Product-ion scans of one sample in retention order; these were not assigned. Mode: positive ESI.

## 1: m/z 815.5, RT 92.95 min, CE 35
m/z | intensidade
--- | ---
287.2 | 25
375.4 | 72
419.4 | 44
435.5 | 27
463.5 | 76
479.4 | 46
507.4 | 52
523.3 | 54
551.5 | 188
552.5 | 81
567.5 | 125
568.6 | 38
595.5 | 100
596.5 | 25
689.5 | 138
690.7 | 44
729.5 | 999
730.6 | 357
743.5 | 81
744.6 | 52
771.8 | 28
815.6 | 185

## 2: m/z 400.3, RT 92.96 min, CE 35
m/z | intensidade
--- | ---
328.3 | 13
341.3 | 20
369.4 | 10
382.3 | 999

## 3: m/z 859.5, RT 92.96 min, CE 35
m/z | intensidade
--- | ---
375.1 | 37
419.4 | 99
463.4 | 89
479.5 | 57
507.4 | 91
508.4 | 72
523.3 | 51
551.8 | 48
567.4 | 90
568.5 | 46
595.5 | 217
596.6 | 138
611.5 | 55
639.6 | 68
640.5 | 84
733.7 | 83
734.6 | 79
773.6 | 999
774.6 | 434
775.6 | 136
842.5 | 37
859.7 | 921

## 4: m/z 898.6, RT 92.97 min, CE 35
m/z | intensidade
--- | ---
264.9 | 14
275.3 | 17
289.3 | 15
291.3 | 66
299.2 | 17
309.0 | 14
333.4 | 16
335.0 | 35
397.3 | 29
441.0 | 49
485.2 | 27
511.2 | 20
529.2 | 16
573.1 | 18
661.2 | 12
687.7 | 13
749.4 | 13
755.1 | 36
793.3 | 17
836.9 | 12
837.6 | 20
881.3 | 999

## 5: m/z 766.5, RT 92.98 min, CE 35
m/z | intensidade
--- | ---
221.1 | 23
235.1 | 22
247.1 | 13
265.0 | 31
279.0 | 58
291.3 | 116
308.8 | 26
317.3 | 23
335.2 | 40
343.2 | 26
353.0 | 35
397.2 | 49
403.2 | 12
441.3 | 46
485.3 | 47
513.1 | 11
617.6 | 16
623.3 | 28
661.2 | 29
705.3 | 36
748.9 | 232
749.5 | 999

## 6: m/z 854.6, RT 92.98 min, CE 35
m/z | intensidade
--- | ---
265.0 | 20
291.2 | 19
292.3 | 33
309.2 | 24
335.2 | 35
336.1 | 16
353.4 | 22
354.3 | 14
397.3 | 16
441.1 | 14
442.2 | 14
486.3 | 17
512.1 | 14
513.9 | 17
530.4 | 12
688.2 | 17
711.1 | 11
712.2 | 20
750.3 | 10
794.3 | 42
838.4 | 999
839.4 | 265

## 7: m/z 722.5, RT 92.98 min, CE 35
m/z | intensidade
--- | ---
235.0 | 18
255.0 | 11
279.2 | 18
291.3 | 42
309.2 | 13
317.2 | 12
335.2 | 38
353.1 | 31
378.8 | 10
397.5 | 18
441.2 | 19
485.3 | 13
511.1 | 20
529.4 | 11
554.8 | 18
573.2 | 15
579.2 | 50
617.5 | 24
635.1 | 15
661.6 | 21
705.3 | 999

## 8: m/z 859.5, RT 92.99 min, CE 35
m/z | intensidade
--- | ---
331.2 | 39
375.2 | 52
419.4 | 79
463.5 | 36
479.3 | 42
507.4 | 117
508.4 | 43
523.5 | 56
551.6 | 49
567.4 | 80
595.5 | 181
596.5 | 87
611.5 | 117
612.6 | 48
639.5 | 85
733.5 | 110
734.6 | 36
773.6 | 999
774.5 | 497
775.6 | 138
787.6 | 39
859.7 | 817

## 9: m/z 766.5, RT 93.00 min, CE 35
m/z | intensidade
--- | ---
235.2 | 11
289.3 | 11
291.3 | 55
309.2 | 32
317.1 | 12
335.2 | 20
397.2 | 21
411.3 | 11
423.2 | 13
425.1 | 16
466.9 | 12
485.4 | 15
510.8 | 11
513.4 | 12
529.6 | 16
555.2 | 14
573.2 | 15
617.6 | 18
623.4 | 22
661.3 | 34
705.3 | 29
749.3 | 999

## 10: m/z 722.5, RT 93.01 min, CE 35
m/z | intensidade
--- | ---
255.2 | 12
291.2 | 90
309.2 | 21
317.3 | 10
322.8 | 17
335.2 | 15
353.0 | 30
387.3 | 13
573.0 | 12
573.6 | 19
579.3 | 31
617.3 | 29
661.3 | 50
687.3 | 12
705.3 | 999

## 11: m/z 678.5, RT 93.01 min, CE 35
m/z | intensidade
--- | ---
235.2 | 14
263.3 | 13
265.1 | 13
279.0 | 18
289.0 | 16
291.2 | 45
299.3 | 17
309.1 | 15
335.3 | 50
505.4 | 13
535.1 | 44
535.8 | 12
555.3 | 24
573.5 | 51
617.5 | 57
661.3 | 999

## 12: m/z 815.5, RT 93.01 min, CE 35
m/z | intensidade
--- | ---
287.2 | 34
331.2 | 63
375.2 | 58
419.3 | 45
435.3 | 36
463.4 | 83
479.3 | 39
507.5 | 46
523.5 | 60
551.6 | 219
567.5 | 135
568.4 | 61
595.5 | 58
689.5 | 162
690.5 | 53
729.6 | 999
730.6 | 525
731.5 | 45
743.4 | 60
744.6 | 59
798.4 | 32
815.6 | 919

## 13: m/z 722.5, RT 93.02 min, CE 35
m/z | intensidade
--- | ---
235.2 | 21
247.2 | 13
264.9 | 25
291.2 | 79
292.2 | 12
299.1 | 11
309.1 | 26
317.2 | 13
335.2 | 54
353.1 | 24
397.1 | 21
425.2 | 13
441.2 | 16
485.2 | 12
573.3 | 15
579.4 | 50
617.3 | 24
661.3 | 35
662.5 | 15
687.1 | 19
705.3 | 999
706.3 | 329

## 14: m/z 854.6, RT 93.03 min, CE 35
m/z | intensidade
--- | ---
265.2 | 21
279.0 | 16
291.2 | 81
292.3 | 20
299.3 | 18
309.1 | 39
317.2 | 20
335.1 | 36
353.2 | 28
396.8 | 24
441.2 | 37
485.2 | 30
529.4 | 22
573.4 | 17
616.9 | 16
705.6 | 22
711.3 | 44
749.5 | 27
793.4 | 46
794.5 | 17
837.3 | 999
838.4 | 388

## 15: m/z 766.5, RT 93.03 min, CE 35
m/z | intensidade
--- | ---
235.1 | 15
291.2 | 92
299.2 | 24
309.4 | 17
335.1 | 33
343.1 | 16
353.1 | 22
359.6 | 11
379.0 | 15
387.2 | 12
397.4 | 21
441.1 | 20
485.2 | 15
499.0 | 11
513.3 | 10
617.4 | 21
623.4 | 30
661.3 | 48
695.6 | 11
705.3 | 36
749.3 | 999

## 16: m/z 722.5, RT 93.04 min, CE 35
m/z | intensidade
--- | ---
221.1 | 28
263.1 | 12
291.3 | 80
309.0 | 52
317.1 | 14
335.2 | 73
361.3 | 12
366.9 | 15
379.0 | 19
423.0 | 16
441.3 | 19
449.2 | 12
485.3 | 25
579.2 | 32
617.3 | 29
661.4 | 30
705.4 | 999

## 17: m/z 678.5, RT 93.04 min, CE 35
m/z | intensidade
--- | ---
235.2 | 33
254.9 | 19
260.5 | 14
279.3 | 34
291.3 | 61
297.2 | 15
308.8 | 25
322.9 | 40
334.9 | 22
351.3 | 23
353.5 | 16
367.2 | 15
397.1 | 29
422.5 | 27
423.3 | 18
441.4 | 24
531.5 | 14
573.6 | 49
617.4 | 62
643.5 | 27
659.6 | 15
661.3 | 999

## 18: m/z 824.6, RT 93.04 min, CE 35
m/z | intensidade
--- | ---
235.3 | 49
261.4 | 33
273.2 | 35
291.2 | 283
299.0 | 36
335.1 | 213
379.6 | 42
405.5 | 29
423.0 | 28
513.3 | 28
619.6 | 28
625.0 | 37
667.2 | 79
677.4 | 67
705.5 | 76
736.6 | 56
749.1 | 49
749.8 | 53
752.4 | 45
793.4 | 999
800.6 | 73
806.1 | 79

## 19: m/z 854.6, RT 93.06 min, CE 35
m/z | intensidade
--- | ---
247.3 | 19
265.1 | 18
291.2 | 64
299.1 | 32
309.1 | 25
317.2 | 18
334.7 | 19
335.4 | 37
353.2 | 23
397.1 | 34
423.0 | 26
425.2 | 22
441.3 | 27
485.2 | 15
513.4 | 23
529.3 | 36
711.3 | 31
731.4 | 14
749.4 | 27
793.5 | 59
837.4 | 999
838.4 | 303

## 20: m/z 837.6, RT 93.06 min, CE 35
m/z | intensidade
--- | ---
228.3 | 364
267.4 | 125
279.1 | 201
291.2 | 428
292.4 | 285
299.2 | 376
335.3 | 224
387.5 | 210
440.8 | 392
469.2 | 184
511.0 | 130
513.2 | 464
557.0 | 183
645.3 | 242
656.9 | 217
670.5 | 444
706.2 | 342
707.7 | 168
711.7 | 168
749.5 | 999
793.4 | 984
819.2 | 264

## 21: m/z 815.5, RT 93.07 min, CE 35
m/z | intensidade
--- | ---
287.2 | 31
331.3 | 32
375.4 | 52
391.3 | 31
435.3 | 42
463.3 | 109
464.4 | 31
479.5 | 51
523.4 | 44
524.4 | 35
551.4 | 177
552.4 | 53
567.4 | 70
595.5 | 65
689.5 | 114
690.5 | 44
729.6 | 944
730.5 | 430
731.6 | 96
743.6 | 31
744.6 | 33
815.7 | 999

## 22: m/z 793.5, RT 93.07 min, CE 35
m/z | intensidade
--- | ---
247.4 | 130
291.4 | 999
309.1 | 337
317.3 | 221
335.2 | 187
336.2 | 142
343.0 | 174
355.4 | 176
385.0 | 151
388.6 | 350
469.1 | 236
485.1 | 441
508.5 | 183
570.5 | 135
617.5 | 160
667.3 | 387
680.7 | 159
687.1 | 197
705.3 | 559
749.3 | 579
750.6 | 500
775.8 | 156

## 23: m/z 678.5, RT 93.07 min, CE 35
m/z | intensidade
--- | ---
255.2 | 19
265.1 | 14
291.3 | 61
299.2 | 12
309.1 | 25
317.2 | 19
335.1 | 48
353.0 | 21
397.1 | 11
441.1 | 19
529.4 | 16
535.1 | 28
537.5 | 12
573.4 | 50
617.4 | 63
661.3 | 999

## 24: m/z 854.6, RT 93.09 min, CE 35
m/z | intensidade
--- | ---
247.1 | 14
265.1 | 21
279.1 | 17
291.3 | 90
305.3 | 12
309.1 | 27
335.2 | 46
353.1 | 38
397.0 | 41
440.9 | 20
441.6 | 13
469.1 | 15
485.2 | 37
529.3 | 24
557.3 | 13
573.4 | 19
711.3 | 31
749.3 | 14
793.5 | 23
819.3 | 13
837.3 | 999
838.5 | 376

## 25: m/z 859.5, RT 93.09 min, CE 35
m/z | intensidade
--- | ---
331.2 | 32
375.3 | 53
419.4 | 113
420.5 | 23
463.2 | 27
479.5 | 50
507.5 | 132
508.4 | 30
551.5 | 65
567.4 | 115
595.4 | 195
596.4 | 69
611.5 | 126
639.1 | 38
639.7 | 22
733.5 | 72
773.5 | 999
774.6 | 413
787.6 | 64
788.4 | 39
801.6 | 29
859.6 | 198

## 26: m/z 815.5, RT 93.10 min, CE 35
m/z | intensidade
--- | ---
287.2 | 37
419.4 | 36
435.2 | 24
463.3 | 108
464.3 | 45
479.5 | 77
507.5 | 28
508.3 | 24
523.3 | 73
551.4 | 252
552.5 | 54
567.6 | 70
568.6 | 32
595.6 | 81
689.5 | 119
690.6 | 55
691.7 | 27
729.5 | 863
730.6 | 578
731.6 | 172
743.8 | 41
815.6 | 999

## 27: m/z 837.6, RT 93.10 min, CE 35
m/z | intensidade
--- | ---
283.4 | 138
291.2 | 999
335.1 | 390
359.4 | 97
397.3 | 437
425.4 | 109
465.5 | 175
513.2 | 320
573.3 | 196
601.3 | 443
648.5 | 147
661.5 | 236
664.9 | 147
670.4 | 157
705.5 | 253
711.2 | 328
749.5 | 599
766.6 | 121
790.6 | 134
792.8 | 642
819.1 | 858
837.8 | 143

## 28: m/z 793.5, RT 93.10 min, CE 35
m/z | intensidade
--- | ---
265.0 | 261
291.3 | 875
299.4 | 387
309.1 | 262
326.8 | 382
334.0 | 561
353.1 | 398
363.5 | 265
380.3 | 350
388.0 | 553
388.6 | 375
557.0 | 620
558.0 | 407
618.3 | 309
662.2 | 415
666.8 | 508
667.4 | 690
706.0 | 999
749.4 | 627
750.2 | 505
775.1 | 460
776.7 | 661

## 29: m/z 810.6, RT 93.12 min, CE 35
m/z | intensidade
--- | ---
235.2 | 11
265.0 | 20
291.3 | 62
299.2 | 18
309.1 | 20
317.3 | 16
335.1 | 41
353.2 | 39
397.2 | 21
441.2 | 19
485.2 | 27
513.4 | 15
529.2 | 14
573.3 | 11
661.2 | 25
667.2 | 21
705.4 | 27
749.3 | 31
793.3 | 999

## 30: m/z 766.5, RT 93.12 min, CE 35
m/z | intensidade
--- | ---
221.0 | 15
291.2 | 67
292.3 | 27
335.2 | 42
336.2 | 30
353.2 | 39
379.1 | 31
397.3 | 28
424.0 | 14
441.2 | 22
442.3 | 14
469.1 | 14
485.3 | 19
623.3 | 36
624.3 | 19
661.3 | 17
662.4 | 26
705.5 | 32
706.4 | 39
732.3 | 22
749.3 | 834
750.4 | 999

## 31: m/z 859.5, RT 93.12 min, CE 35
m/z | intensidade
--- | ---
287.4 | 33
375.4 | 44
391.3 | 40
419.4 | 33
463.4 | 71
479.4 | 35
507.4 | 106
523.5 | 31
567.4 | 68
595.5 | 316
611.5 | 133
612.4 | 40
639.6 | 55
640.6 | 25
733.6 | 76
734.6 | 33
773.6 | 999
774.5 | 275
787.6 | 70
788.7 | 38
801.9 | 23
859.7 | 100

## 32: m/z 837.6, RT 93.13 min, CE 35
m/z | intensidade
--- | ---
283.0 | 157
291.3 | 541
298.9 | 331
317.2 | 147
335.2 | 833
353.1 | 188
361.3 | 251
366.1 | 150
387.2 | 169
441.1 | 999
485.3 | 284
513.3 | 157
555.1 | 210
569.0 | 344
573.2 | 196
643.8 | 257
711.1 | 286
749.5 | 318
793.2 | 714
801.8 | 316
804.2 | 178
819.6 | 365

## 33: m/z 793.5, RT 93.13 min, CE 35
m/z | intensidade
--- | ---
254.9 | 197
267.4 | 130
279.1 | 136
291.2 | 999
335.1 | 134
344.0 | 252
450.5 | 147
468.4 | 162
475.3 | 185
535.4 | 143
557.5 | 275
600.7 | 161
662.1 | 248
667.2 | 147
705.8 | 161
749.1 | 271
750.2 | 463
759.0 | 130
762.9 | 288
775.0 | 133
776.1 | 293
776.7 | 187

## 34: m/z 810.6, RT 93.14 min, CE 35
m/z | intensidade
--- | ---
247.2 | 10
265.0 | 15
291.3 | 79
299.1 | 17
309.1 | 22
317.2 | 13
323.1 | 12
335.2 | 37
397.3 | 21
441.3 | 23
466.9 | 13
573.3 | 11
599.3 | 11
661.5 | 12
667.4 | 19
705.3 | 28
749.4 | 41
775.4 | 10
793.3 | 999

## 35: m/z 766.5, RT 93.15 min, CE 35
m/z | intensidade
--- | ---
265.1 | 34
291.2 | 84
309.2 | 33
317.5 | 24
324.3 | 18
334.4 | 22
335.1 | 42
424.0 | 18
441.2 | 25
467.9 | 18
530.3 | 31
558.3 | 24
574.3 | 18
623.3 | 29
624.2 | 28
661.5 | 43
662.4 | 38
705.3 | 18
706.1 | 53
732.0 | 25
749.4 | 999
750.3 | 978

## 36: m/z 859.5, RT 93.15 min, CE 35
m/z | intensidade
--- | ---
359.4 | 37
375.3 | 30
419.3 | 102
420.6 | 28
435.5 | 32
463.3 | 67
479.4 | 32
507.4 | 153
508.5 | 59
523.4 | 40
551.4 | 52
567.4 | 70
595.5 | 229
596.6 | 56
611.5 | 81
639.6 | 52
733.5 | 111
734.6 | 48
773.5 | 999
774.6 | 436
787.6 | 35
859.7 | 173

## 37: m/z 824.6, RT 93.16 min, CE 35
m/z | intensidade
--- | ---
291.3 | 383
299.0 | 29
317.3 | 83
335.2 | 106
361.0 | 36
422.0 | 29
441.3 | 88
447.8 | 63
477.4 | 31
485.0 | 59
529.2 | 28
665.8 | 32
705.1 | 80
735.7 | 31
749.3 | 110
752.4 | 85
763.6 | 53
770.6 | 27
778.7 | 26
793.4 | 999
806.0 | 100
806.8 | 113

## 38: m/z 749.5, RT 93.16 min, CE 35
m/z | intensidade
--- | ---
255.3 | 349
263.1 | 118
265.3 | 106
279.3 | 249
291.2 | 999
315.2 | 92
335.3 | 596
353.3 | 456
403.2 | 85
425.0 | 106
441.3 | 146
458.7 | 84
495.3 | 87
511.2 | 102
573.5 | 168
603.7 | 150
605.4 | 227
623.2 | 584
643.4 | 183
645.5 | 85
705.6 | 202
731.6 | 122

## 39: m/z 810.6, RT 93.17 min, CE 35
m/z | intensidade
--- | ---
247.3 | 18
255.2 | 12
265.1 | 23
291.3 | 77
309.2 | 26
335.2 | 39
353.1 | 23
397.1 | 23
423.1 | 13
441.2 | 25
485.2 | 24
513.4 | 14
529.3 | 17
573.3 | 13
617.4 | 13
667.1 | 36
705.4 | 14
749.4 | 39
793.3 | 999

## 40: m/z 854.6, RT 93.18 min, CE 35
m/z | intensidade
--- | ---
265.2 | 23
291.3 | 57
309.2 | 34
317.4 | 11
335.1 | 53
343.2 | 14
353.2 | 18
397.2 | 13
441.3 | 18
469.4 | 11
485.3 | 17
513.4 | 28
529.3 | 20
573.4 | 17
617.2 | 10
711.3 | 21
749.5 | 28
793.4 | 45
837.4 | 999

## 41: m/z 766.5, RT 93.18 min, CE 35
m/z | intensidade
--- | ---
247.3 | 16
264.9 | 17
291.1 | 82
292.2 | 25
299.2 | 19
309.3 | 41
317.3 | 28
323.2 | 15
335.1 | 69
336.2 | 18
353.1 | 16
379.0 | 21
387.3 | 16
397.2 | 29
441.2 | 31
470.1 | 36
624.4 | 22
661.3 | 21
662.4 | 34
705.3 | 41
749.3 | 896
750.3 | 999

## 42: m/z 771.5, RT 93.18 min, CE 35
m/z | intensidade
--- | ---
271.2 | 41
287.2 | 44
303.3 | 24
331.2 | 69
375.2 | 34
391.3 | 29
419.4 | 94
435.3 | 68
463.4 | 30
479.5 | 89
507.4 | 281
508.4 | 45
523.3 | 132
524.4 | 25
551.4 | 80
645.4 | 166
646.5 | 64
685.5 | 999
686.5 | 327
699.5 | 136
700.6 | 46
771.7 | 154

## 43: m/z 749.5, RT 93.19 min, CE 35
m/z | intensidade
--- | ---
247.2 | 179
273.3 | 142
289.1 | 152
291.2 | 999
299.3 | 264
309.1 | 263
317.5 | 160
335.1 | 403
353.4 | 237
361.5 | 389
365.6 | 145
387.2 | 186
403.2 | 285
441.3 | 156
469.3 | 279
513.4 | 146
573.4 | 220
623.2 | 184
661.3 | 281
682.0 | 246
705.6 | 190
731.4 | 304

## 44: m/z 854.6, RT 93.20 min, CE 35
m/z | intensidade
--- | ---
265.0 | 16
279.2 | 15
291.3 | 60
309.1 | 37
317.1 | 26
335.1 | 31
353.3 | 32
379.1 | 17
387.3 | 19
397.0 | 36
441.2 | 26
469.2 | 19
485.2 | 27
529.1 | 28
573.3 | 15
601.3 | 14
617.4 | 23
711.4 | 36
749.3 | 35
793.4 | 49
836.8 | 66
837.5 | 999

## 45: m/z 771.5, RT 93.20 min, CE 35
m/z | intensidade
--- | ---
271.1 | 25
287.2 | 32
331.3 | 64
375.3 | 35
376.3 | 24
391.4 | 22
419.4 | 124
435.4 | 54
463.4 | 25
479.3 | 86
507.4 | 227
508.6 | 42
523.4 | 105
551.4 | 67
645.6 | 155
646.7 | 51
685.5 | 999
686.6 | 355
699.5 | 89
700.6 | 40
713.6 | 28
771.5 | 174

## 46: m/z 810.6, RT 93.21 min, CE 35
m/z | intensidade
--- | ---
265.1 | 13
291.3 | 52
292.3 | 45
309.3 | 16
335.2 | 26
336.2 | 39
353.8 | 14
397.1 | 18
398.2 | 28
441.3 | 20
442.1 | 16
469.9 | 15
486.2 | 21
529.2 | 13
530.1 | 22
668.5 | 22
706.3 | 25
707.4 | 21
750.3 | 30
751.4 | 13
794.4 | 999
795.4 | 387

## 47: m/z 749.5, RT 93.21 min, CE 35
m/z | intensidade
--- | ---
235.0 | 234
247.3 | 202
263.3 | 138
273.4 | 90
291.2 | 999
299.4 | 176
309.2 | 112
317.3 | 122
335.0 | 620
378.9 | 123
397.3 | 153
403.1 | 151
423.1 | 240
467.2 | 89
485.4 | 120
529.5 | 182
549.4 | 133
573.6 | 103
626.7 | 130
661.6 | 496
690.1 | 154
705.4 | 171

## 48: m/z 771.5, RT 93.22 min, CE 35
m/z | intensidade
--- | ---
271.2 | 43
331.3 | 48
419.4 | 137
435.5 | 38
463.4 | 43
479.3 | 94
507.4 | 245
508.3 | 46
523.4 | 90
524.5 | 33
551.4 | 113
552.5 | 37
645.5 | 162
646.5 | 83
647.4 | 52
685.5 | 999
686.6 | 525
687.5 | 105
699.5 | 108
700.6 | 48
701.6 | 61
771.7 | 896

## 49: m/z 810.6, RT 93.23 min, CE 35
m/z | intensidade
--- | ---
264.9 | 17
279.1 | 14
291.2 | 75
292.3 | 12
309.0 | 26
335.1 | 34
343.2 | 13
353.2 | 28
397.2 | 23
441.2 | 14
485.3 | 17
513.2 | 13
529.4 | 13
573.3 | 13
617.3 | 15
661.4 | 18
667.4 | 35
705.4 | 37
749.3 | 44
750.4 | 22
793.4 | 999
794.4 | 321

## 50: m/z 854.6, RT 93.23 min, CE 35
m/z | intensidade
--- | ---
247.3 | 11
289.2 | 19
291.3 | 65
309.2 | 19
323.1 | 14
335.1 | 41
353.1 | 28
397.2 | 24
425.2 | 11
441.2 | 27
485.2 | 20
529.4 | 22
573.0 | 21
617.5 | 15
661.5 | 12
705.2 | 22
711.3 | 23
749.3 | 51
793.0 | 24
793.6 | 40
819.3 | 20
837.3 | 999

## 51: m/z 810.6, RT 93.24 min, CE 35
m/z | intensidade
--- | ---
265.1 | 15
291.2 | 47
292.2 | 36
309.1 | 27
335.1 | 22
336.2 | 31
353.2 | 27
361.4 | 11
379.2 | 14
397.1 | 28
398.2 | 10
469.9 | 12
514.3 | 26
530.3 | 11
574.3 | 11
602.5 | 11
706.4 | 26
707.2 | 14
750.4 | 40
794.3 | 999
795.3 | 327

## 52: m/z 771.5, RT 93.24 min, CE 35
m/z | intensidade
--- | ---
271.1 | 27
287.3 | 32
315.1 | 38
331.3 | 46
347.3 | 43
375.3 | 49
419.3 | 79
435.2 | 70
479.4 | 61
480.5 | 28
507.4 | 247
508.5 | 27
523.4 | 70
551.4 | 76
645.5 | 131
646.5 | 60
685.5 | 999
686.5 | 362
699.6 | 75
700.4 | 36
753.4 | 31
771.5 | 95

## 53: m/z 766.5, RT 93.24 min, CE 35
m/z | intensidade
--- | ---
236.0 | 16
262.2 | 19
291.2 | 48
292.2 | 55
301.1 | 18
308.9 | 17
315.4 | 18
317.6 | 18
324.3 | 23
336.3 | 19
353.0 | 30
378.5 | 16
442.1 | 50
467.9 | 23
539.2 | 16
602.1 | 19
663.1 | 32
688.5 | 25
706.4 | 79
707.4 | 17
750.4 | 999
751.4 | 981

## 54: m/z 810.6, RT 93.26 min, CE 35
m/z | intensidade
--- | ---
255.1 | 12
264.9 | 23
291.2 | 65
299.1 | 18
309.1 | 30
317.2 | 17
335.1 | 54
353.2 | 31
378.7 | 17
397.4 | 30
425.4 | 21
441.1 | 19
485.2 | 28
529.4 | 21
573.4 | 19
617.4 | 17
667.4 | 21
705.4 | 24
706.4 | 12
749.4 | 40
793.3 | 999
794.5 | 381

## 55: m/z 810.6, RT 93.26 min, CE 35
m/z | intensidade
--- | ---
291.3 | 40
292.3 | 62
293.2 | 13
299.4 | 17
309.2 | 16
318.4 | 13
324.2 | 17
335.5 | 22
353.2 | 24
423.2 | 13
441.4 | 22
493.5 | 16
514.4 | 15
530.3 | 16
618.3 | 22
662.3 | 28
668.3 | 20
706.2 | 33
750.4 | 50
751.2 | 28
794.4 | 999
795.5 | 432

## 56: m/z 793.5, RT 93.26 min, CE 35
m/z | intensidade
--- | ---
235.2 | 203
247.3 | 193
278.8 | 180
291.2 | 614
299.4 | 201
307.3 | 170
317.4 | 211
335.1 | 582
449.4 | 412
451.3 | 174
469.3 | 262
485.1 | 165
513.5 | 335
563.3 | 196
574.1 | 229
599.4 | 168
661.1 | 191
667.7 | 199
679.7 | 217
687.5 | 235
749.3 | 999
775.3 | 275

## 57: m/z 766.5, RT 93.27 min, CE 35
m/z | intensidade
--- | ---
265.1 | 13
290.5 | 15
291.4 | 38
292.3 | 42
299.3 | 14
335.0 | 31
336.1 | 36
353.2 | 28
354.2 | 20
388.3 | 12
441.2 | 10
469.3 | 11
529.2 | 11
624.7 | 11
662.4 | 17
706.2 | 41
750.4 | 999
751.4 | 409

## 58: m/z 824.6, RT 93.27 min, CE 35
m/z | intensidade
--- | ---
247.2 | 110
291.3 | 172
301.3 | 74
309.1 | 147
317.4 | 87
335.1 | 50
339.1 | 47
343.0 | 44
353.4 | 66
423.3 | 86
469.3 | 52
511.9 | 46
555.6 | 121
667.2 | 60
732.1 | 63
749.5 | 210
752.7 | 142
779.7 | 74
793.4 | 999
805.7 | 58
806.3 | 93
807.5 | 107

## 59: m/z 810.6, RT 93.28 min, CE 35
m/z | intensidade
--- | ---
265.1 | 15
291.3 | 79
299.1 | 16
309.0 | 32
317.3 | 11
335.2 | 47
353.2 | 21
397.1 | 27
425.4 | 10
441.2 | 17
485.3 | 14
529.3 | 22
661.3 | 12
667.3 | 15
705.4 | 44
706.4 | 15
749.3 | 25
750.4 | 11
793.3 | 999
794.4 | 389

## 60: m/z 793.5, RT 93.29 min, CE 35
m/z | intensidade
--- | ---
235.2 | 464
261.4 | 219
265.0 | 260
291.2 | 999
317.5 | 518
335.3 | 329
343.3 | 359
363.2 | 274
441.1 | 654
475.5 | 313
485.2 | 490
512.8 | 353
573.1 | 424
661.5 | 209
667.4 | 398
692.2 | 311
694.4 | 287
730.9 | 515
749.4 | 594
757.3 | 325
775.0 | 230
775.7 | 238

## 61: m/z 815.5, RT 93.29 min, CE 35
m/z | intensidade
--- | ---
331.2 | 39
375.4 | 65
419.3 | 36
435.2 | 32
463.3 | 112
464.3 | 30
479.3 | 75
507.5 | 38
523.4 | 58
551.3 | 182
552.4 | 48
567.3 | 129
568.5 | 41
595.5 | 31
689.6 | 73
690.4 | 58
729.5 | 999
730.6 | 360
743.8 | 31
744.6 | 62
797.3 | 46
815.8 | 126

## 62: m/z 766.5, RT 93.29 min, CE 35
m/z | intensidade
--- | ---
265.1 | 26
291.3 | 94
292.4 | 27
299.4 | 25
317.6 | 33
335.9 | 35
336.8 | 19
352.2 | 32
353.0 | 29
354.0 | 24
397.0 | 25
468.4 | 22
537.4 | 22
556.6 | 22
618.6 | 20
625.3 | 23
662.5 | 31
663.6 | 32
706.5 | 38
731.2 | 18
750.3 | 999
751.3 | 653

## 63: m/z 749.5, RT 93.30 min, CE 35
m/z | intensidade
--- | ---
255.2 | 300
289.3 | 864
291.2 | 488
299.2 | 647
309.2 | 368
335.2 | 366
336.1 | 824
337.0 | 236
343.3 | 999
404.3 | 295
511.4 | 369
520.3 | 273
536.6 | 399
557.4 | 730
618.4 | 372
623.6 | 238
662.4 | 469
663.9 | 245
705.2 | 495
706.3 | 467
731.7 | 259
732.6 | 276

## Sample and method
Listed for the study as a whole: food metagenome, blank sample
MS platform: LTQ-FT (Thermo Fisher Scientific)
This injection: food: Cheese (Parmesan); organism: food metagenome
Data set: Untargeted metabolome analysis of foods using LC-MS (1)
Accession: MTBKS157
